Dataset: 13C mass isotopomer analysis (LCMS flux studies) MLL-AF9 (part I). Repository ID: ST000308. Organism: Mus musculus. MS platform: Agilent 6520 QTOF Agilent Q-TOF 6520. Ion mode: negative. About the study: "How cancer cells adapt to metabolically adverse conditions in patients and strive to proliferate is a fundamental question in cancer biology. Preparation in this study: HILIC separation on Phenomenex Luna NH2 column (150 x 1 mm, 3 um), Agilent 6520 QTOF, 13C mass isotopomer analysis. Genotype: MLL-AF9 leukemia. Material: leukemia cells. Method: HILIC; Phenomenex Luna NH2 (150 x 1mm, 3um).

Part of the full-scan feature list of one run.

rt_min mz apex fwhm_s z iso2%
7.87 756.502 2.0e3 8 - -
7.87 679.535 1.2e3 23 - -
7.89 677.468 3.8e3 14 - -
7.89 232.923 3.2e3 37 - -
7.89 701.510 2.0e3 46 - -
7.89 227.102 1.9e3 42 - -
7.89 581.071 1.4e3 35 - -
7.91 187.107 2.8e3 36 - -
7.91 274.051 2.0e3 75 - -
7.91 823.618 1.2e3 41 - -
7.92 755.535 3.8e3 55 - -
7.92 826.578 2.0e3 8 - -
7.92 251.101 1.3e3 10 - -
7.94 645.452 2.6e3 36 - -
7.94 789.530 1.2e3 10 - -
7.96 718.458 2.7e3 37 1 -
7.96 465.149 2.5e3 10 - -
7.96 642.591 1.7e3 31 - -
7.96 443.238 1.6e3 13 - -
7.96 330.919 1.5e3 19 - -
7.96 831.582 1.4e3 23 - -
7.96 391.286 1.2e3 27 - -
7.97 258.920 4.2e3 38 - -
7.97 728.540 2.2e3 54 - -
7.97 790.548 1.5e3 21 - -
7.97 834.533 1.4e3 23 - -
7.97 850.633 1.4e3 5 - -
7.99 820.632 4.3e3 51 - -
7.99 368.245 2.2e3 79 - -
7.99 210.931 1.5e3 34 - -
7.99 823.638 1.2e3 8 1 -
8.01 661.532 3.8e3 61 - -
8.01 830.570 2.9e3 54 - -
8.01 756.512 2.3e3 13 - -
8.02 198.956 1.8e3 14 - -
8.02 331.100 1.4e3 48 - -
8.04 369.240 3.0e3 72 - -
8.04 503.096 2.6e3 100 - -
8.04 312.907 2.3e3 33 - -
8.04 702.538 2.2e3 58 - -
